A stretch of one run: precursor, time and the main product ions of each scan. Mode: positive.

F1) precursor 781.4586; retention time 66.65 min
407.4028 [100], 389.3978 [40], 764.4282 [26], 339.9953 [17], 763.2184 [3]

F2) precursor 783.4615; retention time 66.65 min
407.4489 [100], 409.4700 [92], 766.3937 [75], 408.4761 [50], 391.4385 [36],
340.0435 [14], 342.1119 [14], 764.8354 [10], 341.0930 [7], 251.2003 [3],
763.8196 [3], 277.2619 [3]

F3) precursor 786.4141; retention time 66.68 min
767.9069 [100], 768.8413 [92], 184.1140 [58], 474.4789 [48], 392.3437 [33],
699.7260 [30], 726.8217 [20], 409.4491 [17], 395.3599 [16], 725.7903 [14],
769.7336 [14], 727.8306 [13], 410.4457 [12], 391.6983 [11], 750.8826 [9],
749.7269 [9], 728.9013 [8], 390.4763 [8], 448.5266 [7], 558.6465 [6],
645.7429 [6], 341.8791 [6]

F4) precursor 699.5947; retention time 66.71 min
429.3685 [100], 357.3265 [46], 681.6421 [43], 375.2845 [15], 269.2914 [6]

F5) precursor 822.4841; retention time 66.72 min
804.8279 [100], 549.4501 [94], 605.6150 [82], 805.8107 [56], 184.1404 [50],
521.4941 [43], 495.4395 [39], 577.6124 [33], 804.0419 [29], 467.5196 [24],
786.6722 [18], 779.8698 [18], 787.8174 [17], 790.8928 [16], 523.4366 [16],
766.8036 [16], 789.0963 [14], 737.7006 [12], 633.7377 [12], 597.5962 [10],
510.4922 [9], 815.2308 [9]

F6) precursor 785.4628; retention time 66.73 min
767.8452 [100], 408.4567 [94], 391.4088 [72], 766.7678 [66], 768.5162 [64],
390.4787 [62], 341.9630 [28], 389.4344 [23], 184.0875 [18], 392.4554 [17],
750.0242 [17], 725.8716 [14], 342.9991 [14], 727.9685 [14], 393.4510 [10],
726.9199 [8], 669.5551 [7], 752.7403 [6], 406.6569 [6], 724.8472 [6],
739.8885 [6], 700.0410 [6]

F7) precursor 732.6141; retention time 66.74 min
120.9953 [100], 184.0734 [87], 102.9847 [27], 193.0165 [20], 714.7172 [6],
464.4448 [5], 308.3319 [4], 97.1011 [4], 111.1166 [3], 732.6142 [3]

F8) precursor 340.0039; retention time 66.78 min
340.0049 [100], 276.0428 [22], 130.9915 [14], 196.9833 [5], 218.9854 [3],
104.0163 [2], 263.0112 [2], 124.0226 [1], 121.0193 [1], 216.9898 [1],
230.0216 [1], 105.0242 [1], 168.9881 [1], 91.0083 [1], 118.9914 [1],
309.9952 [1]

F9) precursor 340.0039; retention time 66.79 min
276.0379 [100], 263.0711 [27], 104.0827 [19], 219.0563 [15], 284.1803 [7],
323.3694 [6], 225.2773 [4], 169.0598 [3]

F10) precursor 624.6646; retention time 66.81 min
356.4409 [100], 300.3466 [51], 606.7568 [23], 324.3901 [16], 267.3319 [15],
268.3017 [13], 323.3727 [13], 605.7162 [8], 357.4376 [7], 607.6961 [5]

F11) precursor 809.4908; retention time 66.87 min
791.8193 [100], 753.6697 [58], 790.7990 [57], 792.7380 [30], 419.2062 [17],
751.8660 [16], 184.0929 [15], 668.7674 [15], 667.6544 [15], 475.2940 [14],
363.1816 [11], 752.8524 [11], 749.7034 [10], 765.8478 [9], 773.7918 [9],
515.2935 [9], 697.7297 [8], 748.8073 [8], 524.6639 [6], 750.7268 [6],
776.7776 [6], 669.7771 [6]

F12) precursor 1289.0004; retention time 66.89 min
1271.1838 [100], 309.2650 [98], 1229.1682 [52], 686.6354 [34], 1254.2200 [34],
680.6065 [30], 1104.8951 [25], 635.4577 [22], 904.8273 [22], 1253.4530 [22],
640.5308 [20], 1272.3215 [19], 766.8578 [18], 684.7501 [18], 677.0879 [17],
529.2947 [17], 1090.9604 [16], 766.1381 [16], 771.7084 [16], 524.7698 [15],
606.4963 [15], 896.9952 [15]

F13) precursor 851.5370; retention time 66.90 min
184.0734 [100], 795.6402 [16], 311.2947 [11], 185.0775 [9], 227.1996 [6],
340.3210 [6], 739.5667 [5], 255.2321 [5], 283.2623 [5], 806.6722 [4]

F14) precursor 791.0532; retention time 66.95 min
605.6473 [100], 772.8400 [18], 773.8203 [12], 184.0931 [5], 649.7004 [4],
606.5911 [3], 755.7894 [3], 730.7952 [3]

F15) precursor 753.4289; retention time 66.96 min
379.3160 [100], 735.7523 [68], 696.6224 [65], 697.6459 [42], 734.7979 [39],
361.3181 [34], 736.5085 [30], 339.9986 [25], 392.2946 [11], 695.7533 [11],
393.2724 [7], 364.3088 [6], 389.3342 [5], 717.7587 [4], 707.8275 [4],
693.6345 [4], 365.3899 [4], 692.7347 [3], 694.8304 [3], 716.6957 [3],
708.8020 [3], 390.3230 [3]

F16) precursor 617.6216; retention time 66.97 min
599.7003 [100], 365.3949 [13], 351.3878 [12], 323.3714 [12], 393.3190 [12],
449.4926 [11], 407.4094 [11], 435.4699 [10], 309.3087 [10], 281.2657 [10],
598.9304 [10], 337.3481 [10], 295.2831 [10], 561.5166 [9], 581.6735 [9],
379.3873 [9], 477.4818 [9], 533.5709 [9], 421.3766 [9], 571.6851 [8],
267.2607 [8], 491.4977 [8]

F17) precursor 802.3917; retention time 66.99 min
783.8263 [100], 784.8273 [86], 183.9998 [52], 661.8035 [39], 741.7956 [18],
742.8236 [15], 517.4465 [14], 744.8622 [10], 743.8115 [9], 766.8043 [9],
617.5836 [9], 518.4378 [9], 785.8047 [8], 755.9512 [8], 769.8724 [8],
629.7270 [8], 727.8630 [7], 534.6046 [7], 489.4561 [6], 630.6643 [6],
765.8002 [6], 476.5262 [6]

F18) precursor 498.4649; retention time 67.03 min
498.5719 [100], 497.9211 [17]

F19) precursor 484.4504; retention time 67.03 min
484.4505 [100], 483.4398 [24], 483.3423 [2], 484.3351 [1], 484.5904 [1],
484.3020 [1], 484.6540 [1], 484.2689 [1], 484.5608 [1]

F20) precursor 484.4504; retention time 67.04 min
484.4528 [100], 428.3913 [1], 427.4144 [1], 467.4256 [1]

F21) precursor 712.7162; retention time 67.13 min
712.7214 [100], 656.5872 [58], 694.7178 [37], 695.6909 [13], 412.3833 [11],
685.7946 [10], 611.7609 [9], 655.8424 [8], 413.3574 [7], 600.4946 [7],
654.7358 [7], 523.5864 [7], 629.7622 [6], 693.7659 [5], 411.4471 [5],
467.4236 [5], 551.5748 [5], 676.7848 [4], 439.4819 [4], 586.5762 [4],
677.7073 [4], 657.6659 [3]

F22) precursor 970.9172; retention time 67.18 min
953.0208 [100], 910.9661 [19], 913.0879 [15], 467.4415 [14], 939.0803 [10],
954.1168 [10], 465.4175 [10], 934.9995 [9], 935.9683 [9], 383.4407 [9],
613.7060 [7], 483.4650 [7], 882.9379 [7], 687.6821 [7], 393.3996 [7],
688.6735 [7], 702.7713 [7], 884.2016 [6], 686.7559 [6], 563.5773 [6],
911.9565 [5], 825.0063 [5]

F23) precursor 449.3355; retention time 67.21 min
431.3780 [100], 290.1367 [97], 141.1321 [90], 291.2050 [64], 142.1505 [60],
309.3172 [48], 85.0932 [43], 289.1445 [40], 308.2493 [39], 432.3665 [23],
143.1450 [17], 393.3754 [16], 137.0879 [11], 307.2482 [9], 379.3572 [8],
433.3093 [8], 109.1500 [7], 149.1738 [7], 420.3771 [6], 361.3980 [5],
355.3351 [4], 169.1674 [4]

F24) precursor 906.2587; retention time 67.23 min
355.0703 [100], 184.0735 [88], 341.0182 [74], 221.0847 [68], 359.0287 [64],
281.0512 [48], 149.0450 [44], 225.0433 [37], 299.0620 [37], 429.0889 [31],
285.0098 [26], 239.0950 [21], 415.0370 [19], 400.9848 [17], 266.9994 [12],
147.0658 [11], 207.0327 [10], 344.9769 [7], 167.0555 [6], 418.9963 [6],
475.0040 [5], 295.1030 [5]

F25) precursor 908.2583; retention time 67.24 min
184.0736 [100], 355.0705 [56], 221.0848 [49], 341.0182 [40], 149.0451 [37],
359.0289 [35], 357.0681 [32], 281.0514 [31], 225.0434 [29], 356.0709 [25],
299.0623 [23], 343.0165 [22], 239.0951 [19], 361.0266 [19], 342.0184 [19],
285.0102 [18], 360.0289 [15], 429.0895 [13], 431.0882 [12], 282.0517 [11],
283.0481 [10], 222.0857 [9]

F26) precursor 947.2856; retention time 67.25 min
928.9030 [100], 613.6054 [81], 929.9598 [75], 893.7832 [49], 599.5657 [39],
875.8419 [37], 649.5070 [35], 911.9852 [35], 614.5930 [25], 910.9438 [22],
829.7123 [20], 769.5117 [19], 886.8927 [19], 894.7493 [18], 876.8571 [18],
600.5793 [17], 888.8365 [16], 884.1390 [15], 887.8234 [14], 650.6025 [13],
665.6407 [12], 930.8450 [11]

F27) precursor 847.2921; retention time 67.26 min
221.0846 [100], 184.0735 [88], 225.0431 [67], 149.0450 [53], 239.0950 [35],
281.0512 [33], 222.0849 [31], 299.0618 [28], 295.1031 [21], 207.0324 [20],
226.0433 [19], 282.0514 [14], 300.0623 [14], 147.0657 [13], 240.0956 [12],
296.1040 [11], 355.0702 [9], 369.1215 [7], 167.0555 [7], 356.0705 [7],
150.0440 [6], 185.0770 [6]

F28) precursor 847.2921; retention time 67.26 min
369.1010 [100], 221.0857 [97], 295.0681 [89], 370.1048 [74], 296.0860 [50],
830.1495 [49], 222.0826 [39], 207.0236 [28], 281.0450 [27], 828.9575 [18],
184.0727 [17], 282.0399 [15], 225.0263 [12], 444.0992 [11], 443.1088 [11],
239.1695 [8], 208.0724 [8], 298.9464 [7], 209.0030 [7], 518.0721 [7],
191.0649 [4], 240.0947 [4]

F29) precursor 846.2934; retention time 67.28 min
221.0847 [100], 225.0432 [67], 184.0735 [48], 149.0450 [46], 281.0512 [39],
239.0951 [35], 299.0619 [31], 295.1033 [21], 207.0326 [19], 147.0658 [12],
355.0705 [12], 167.0555 [7], 369.1223 [7], 209.0119 [6], 285.0098 [4]

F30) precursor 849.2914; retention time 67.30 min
221.0846 [100], 225.0432 [69], 149.0450 [59], 222.0853 [45], 239.0951 [33],
223.0812 [31], 281.0513 [27], 226.0430 [25], 299.0622 [22], 227.0394 [21],
207.0325 [20], 282.0518 [19], 240.0958 [17], 300.0621 [16], 295.1034 [16],
147.0658 [14], 283.0488 [14], 296.1043 [13], 184.0735 [12], 151.0417 [11],
301.0587 [11], 241.0920 [11]

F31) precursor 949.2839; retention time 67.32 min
931.0300 [100], 931.9673 [88], 613.4890 [33], 649.7152 [31], 932.8417 [31],
913.9357 [27], 651.6083 [24], 922.2188 [21], 614.4078 [19], 650.8525 [18],
895.9337 [17], 876.0399 [17], 896.9842 [16], 916.9991 [15], 861.8604 [14],
772.0614 [14], 615.6154 [14], 599.5707 [13], 914.9023 [13], 601.6104 [13],
895.0395 [12], 687.5895 [12]

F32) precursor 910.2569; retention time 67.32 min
184.0736 [100], 357.0682 [50], 221.0845 [44], 149.0450 [44], 343.0161 [40],
355.0705 [39], 356.0714 [30], 225.0433 [30], 361.0271 [30], 342.0182 [24],
341.0177 [24], 359.0296 [23], 281.0512 [23], 299.0624 [22], 223.0811 [21],
283.0486 [20], 431.0889 [17], 222.0848 [17], 301.0591 [16], 360.0294 [16],
239.0950 [16], 358.0684 [15]

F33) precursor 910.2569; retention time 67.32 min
431.0971 [100], 430.1702 [56], 357.0515 [52], 429.0942 [44], 432.0839 [42],
433.0529 [39], 355.0721 [33], 356.0606 [27], 342.9995 [24], 358.0824 [22],
893.0705 [20], 891.9063 [18], 359.1081 [14], 340.9948 [13], 342.1112 [10],
281.1431 [10], 283.1434 [10], 344.0494 [9], 505.2647 [7], 282.0829 [6],
268.9890 [6], 327.0668 [6]

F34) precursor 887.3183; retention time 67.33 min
868.8982 [100], 869.9537 [68], 827.8619 [27], 826.8331 [25], 850.8625 [14],
851.8730 [14], 829.8182 [11], 828.8322 [11], 702.7723 [9], 852.8530 [8],
870.8793 [8], 843.8337 [8], 785.8982 [7], 813.7697 [6], 841.9922 [6],
613.5861 [6], 771.6858 [6], 774.6757 [6], 755.1053 [5], 799.0218 [5],
578.5859 [5], 840.8832 [5]

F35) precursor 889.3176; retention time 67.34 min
871.9097 [100], 870.9955 [78], 872.9202 [28], 829.9199 [22], 832.0001 [13],
828.9564 [11], 843.8793 [10], 830.8851 [9], 532.5700 [9], 845.8423 [8],
755.9955 [8], 852.9230 [8], 589.6310 [8], 771.8526 [8], 591.6973 [8],
504.6914 [8], 747.8629 [8], 833.7800 [7], 531.6747 [7], 620.4461 [7],
616.6412 [6], 857.8787 [6]

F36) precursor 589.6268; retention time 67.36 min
571.6440 [100], 572.6440 [10], 151.1175 [7], 553.6890 [7], 505.6028 [4],
463.4755 [4], 570.7830 [4], 351.3760 [4], 165.1786 [4], 531.6540 [3],
421.4843 [3], 137.0953 [3], 277.2041 [3]

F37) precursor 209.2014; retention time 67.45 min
149.0518 [100], 191.0650 [86], 167.0146 [57], 182.2344 [8], 189.8446 [3]

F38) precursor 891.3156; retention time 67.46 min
873.9122 [100], 872.9467 [86], 502.3846 [23], 831.8741 [23], 832.9325 [17],
830.7259 [15], 854.8462 [13], 635.6862 [13], 855.9075 [12], 874.9363 [12],
804.8075 [10], 835.9133 [9], 803.8501 [9], 606.6815 [8], 530.5928 [8],
814.8943 [8], 597.5660 [8], 591.6231 [8], 571.4625 [8], 592.5729 [8],
607.7112 [8], 618.7082 [7]

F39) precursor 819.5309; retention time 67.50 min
463.4729 [100], 445.4771 [60], 802.2314 [25], 321.9877 [19], 800.8873 [6],
184.0438 [4], 634.7424 [3]

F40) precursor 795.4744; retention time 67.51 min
421.4014 [100], 403.4265 [44], 778.5237 [18], 777.8257 [17], 339.9826 [17],
776.8488 [9], 393.4504 [4], 739.6536 [4]

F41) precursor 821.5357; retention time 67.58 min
465.4831 [100], 463.4782 [88], 464.4996 [64], 447.4579 [60], 445.4254 [59],
803.8152 [54], 804.5106 [37], 802.9030 [37], 446.4925 [30], 321.9868 [23],
323.9805 [16], 323.0236 [10], 765.7142 [7], 761.8309 [5], 785.9105 [5],
763.8705 [5], 760.9011 [4], 762.7740 [4], 363.3058 [3], 448.0870 [3],
554.5020 [3], 497.3983 [3]

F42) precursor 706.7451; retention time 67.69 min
688.8057 [100], 689.7588 [59], 648.7448 [16], 670.8177 [8], 184.1429 [8],
674.8395 [7], 687.8160 [6], 671.8055 [6], 660.8313 [5], 646.8342 [5],
643.8544 [5], 438.5381 [4], 632.7853 [4], 650.7750 [4]

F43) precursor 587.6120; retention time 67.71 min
569.6214 [100], 167.1398 [10], 191.1645 [10], 531.4520 [8], 570.6517 [8],
551.5562 [7], 529.5925 [6], 321.3451 [5], 543.6894 [5], 419.4305 [4],
233.2675 [4], 177.1805 [3], 205.2572 [3], 377.4366 [3], 137.0697 [3]

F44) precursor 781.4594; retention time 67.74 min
407.3813 [100], 389.3795 [40], 763.8419 [22], 764.5154 [21], 339.9643 [18],
762.6711 [10], 746.7261 [6], 725.6941 [5]

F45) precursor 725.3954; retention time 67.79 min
707.7584 [100], 351.3464 [90], 706.8101 [59], 708.5363 [57], 669.6919 [37],
340.0249 [28], 333.3749 [24], 668.7994 [13], 454.4848 [13], 516.6902 [13],
482.4318 [13], 540.6581 [12], 453.5122 [12], 539.6729 [12], 364.3028 [12],
365.3226 [10], 481.4901 [10], 425.4420 [10], 667.7823 [9], 452.4390 [9],
480.4505 [8], 467.5323 [8]

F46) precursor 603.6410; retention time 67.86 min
585.6465 [100], 265.2630 [13], 586.6238 [11], 545.6151 [10], 584.6743 [9],
519.5400 [8], 561.6851 [8], 567.5802 [8], 165.1222 [6], 529.5811 [6],
477.5341 [6], 543.5978 [5], 547.5953 [5], 321.3005 [4], 351.3967 [4],
421.3537 [4], 137.1516 [4], 309.3583 [4], 207.2062 [3], 379.3864 [3],
501.5285 [3], 151.0879 [3]

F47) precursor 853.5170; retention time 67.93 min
479.4884 [100], 836.5331 [84], 835.8931 [41], 795.8163 [19], 834.9838 [15],
794.7036 [15], 793.6862 [12], 480.1024 [3]

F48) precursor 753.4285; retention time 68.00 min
697.6266 [100], 696.6458 [42], 379.3496 [24], 735.7855 [17], 734.7731 [12],
641.6082 [11], 736.5346 [10], 361.4429 [8], 695.7968 [6], 340.0880 [4],
392.4025 [3]

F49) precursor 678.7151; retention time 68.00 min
678.7131 [100], 352.3943 [5], 366.3740 [5], 660.7039 [4], 661.7070 [2],
662.7186 [1], 367.3770 [1], 353.3976 [1], 356.3896 [1], 368.3893 [1]

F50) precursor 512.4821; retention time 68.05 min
300.3721 [100], 494.5172 [89]

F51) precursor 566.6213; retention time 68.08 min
300.3759 [100], 549.6078 [84], 548.7526 [34], 282.3154 [33], 298.3529 [7],
536.7191 [5], 328.4086 [5], 356.4290 [5], 153.1269 [3], 547.6755 [3],
272.3120 [3]

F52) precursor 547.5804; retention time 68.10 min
529.5554 [100], 547.5805 [88], 530.5607 [61], 306.3087 [19], 151.1523 [17],
265.2651 [17], 520.5715 [16], 309.3127 [15], 307.3079 [14], 379.3579 [13],
308.3479 [13], 518.6749 [12], 123.0901 [12], 421.4545 [11], 407.4554 [11],
351.3635 [11], 193.2298 [11], 365.3488 [11], 337.3245 [10], 292.2860 [10],
463.5666 [10], 393.4510 [9]

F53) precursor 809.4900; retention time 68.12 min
435.4225 [100], 417.4189 [56], 340.0036 [16], 792.3251 [13], 791.2084 [3]

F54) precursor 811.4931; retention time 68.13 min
437.4919 [100], 435.4552 [91], 436.4598 [87], 417.4890 [61], 793.8947 [46],
794.7183 [30], 340.0982 [22], 342.0251 [14], 792.8662 [12], 341.0030 [12],
319.3506 [4], 754.8670 [4], 797.8075 [3], 453.5336 [3], 335.3835 [3],
753.9696 [3]

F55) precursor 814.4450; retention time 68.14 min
796.8296 [100], 795.8422 [88], 797.7496 [58], 629.6315 [48], 184.0681 [39],
543.3928 [34], 547.5066 [30], 476.4462 [19], 502.4534 [14], 521.5261 [11],
779.0292 [10], 545.6080 [9], 779.7852 [9], 392.4011 [8], 754.7770 [8],
753.8718 [7], 419.4480 [7], 569.4766 [7], 756.8428 [6], 755.8881 [6],
777.8011 [6], 438.4712 [6]

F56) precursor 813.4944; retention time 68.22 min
795.8841 [100], 437.4885 [86], 436.5104 [49], 419.4754 [45], 794.8470 [34],
796.7673 [28], 435.3766 [26], 184.0886 [25], 342.0640 [20], 755.9318 [10],
739.8491 [10], 753.8639 [8], 777.9424 [7], 343.1946 [6], 767.6137 [5],
292.3601 [5], 421.4678 [5], 757.8369 [4], 780.9283 [4], 784.9070 [4],
655.7924 [4], 547.5430 [4]

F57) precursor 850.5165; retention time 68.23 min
795.6917 [100], 833.8979 [90], 832.9433 [39], 834.7750 [25], 459.2038 [21],
793.9402 [19], 538.7727 [18], 363.2258 [17], 419.2671 [16], 739.5731 [13],
515.3459 [13], 792.0264 [10], 816.9571 [9], 805.9312 [8], 543.5808 [8],
599.4148 [8], 577.5418 [8], 475.3706 [8], 183.9947 [8], 445.2657 [7],
571.4381 [7], 557.6531 [7]

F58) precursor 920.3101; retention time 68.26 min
221.0847 [100], 225.0432 [71], 149.0451 [48], 281.0513 [42], 239.0951 [36],
299.0620 [33], 295.1033 [22], 207.0326 [20], 355.0703 [13], 147.0658 [12],
369.1223 [8], 167.0555 [7], 209.0118 [5], 285.0098 [4], 341.0178 [4]

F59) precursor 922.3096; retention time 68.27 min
221.0848 [100], 225.0433 [68], 149.0451 [58], 281.0515 [36], 239.0952 [35],
299.0621 [26], 222.0851 [23], 207.0327 [23], 295.1034 [17], 223.0812 [17],
226.0432 [16], 147.0658 [13], 282.0517 [12], 227.0396 [12], 300.0624 [12],
283.0487 [10], 301.0595 [9], 355.0704 [9], 240.0959 [9], 296.1042 [7],
167.0557 [7], 241.0919 [7]

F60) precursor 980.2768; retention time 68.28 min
281.0512 [100], 355.0702 [91], 221.0846 [91], 341.0181 [88], 299.0618 [81],
359.0288 [76], 149.0450 [74], 225.0432 [59], 415.0369 [48], 239.0952 [31],
285.0099 [29], 429.0884 [25], 344.9768 [18], 147.0657 [17], 207.0326 [16],
400.9850 [16], 266.9991 [14], 326.9660 [13], 167.0554 [11], 475.0038 [9],
295.1029 [6], 324.9856 [5]

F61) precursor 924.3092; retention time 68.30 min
221.0846 [100], 225.0432 [88], 149.0450 [81], 223.0810 [46], 227.0393 [44],
222.0851 [43], 226.0435 [37], 239.0949 [34], 281.0511 [33], 299.0620 [30],
283.0485 [29], 207.0325 [26], 184.0736 [24], 301.0593 [24], 282.0516 [22],
151.0416 [21], 241.0919 [19], 300.0622 [18], 147.0657 [16], 240.0963 [14],
150.0439 [13], 167.0551 [12]

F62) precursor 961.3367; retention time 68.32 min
944.9756 [100], 944.0590 [43], 945.9482 [29], 927.0325 [20], 901.9754 [16],
902.9503 [14], 927.9194 [11], 926.1517 [10], 887.9630 [6], 527.0273 [5],
888.9436 [4], 873.8893 [4], 904.9538 [3], 930.0898 [3], 801.9238 [3],
518.9267 [3]

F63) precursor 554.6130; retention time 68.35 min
536.0991 [100]

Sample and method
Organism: Homo sapiens
Acquired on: LTQ Orbitrap Velos
Time: 36 h
Material: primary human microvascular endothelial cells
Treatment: icMERS-CoV infection
Method: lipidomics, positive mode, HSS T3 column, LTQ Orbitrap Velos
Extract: MPLEx chloroform phase (lipids)
Dataset: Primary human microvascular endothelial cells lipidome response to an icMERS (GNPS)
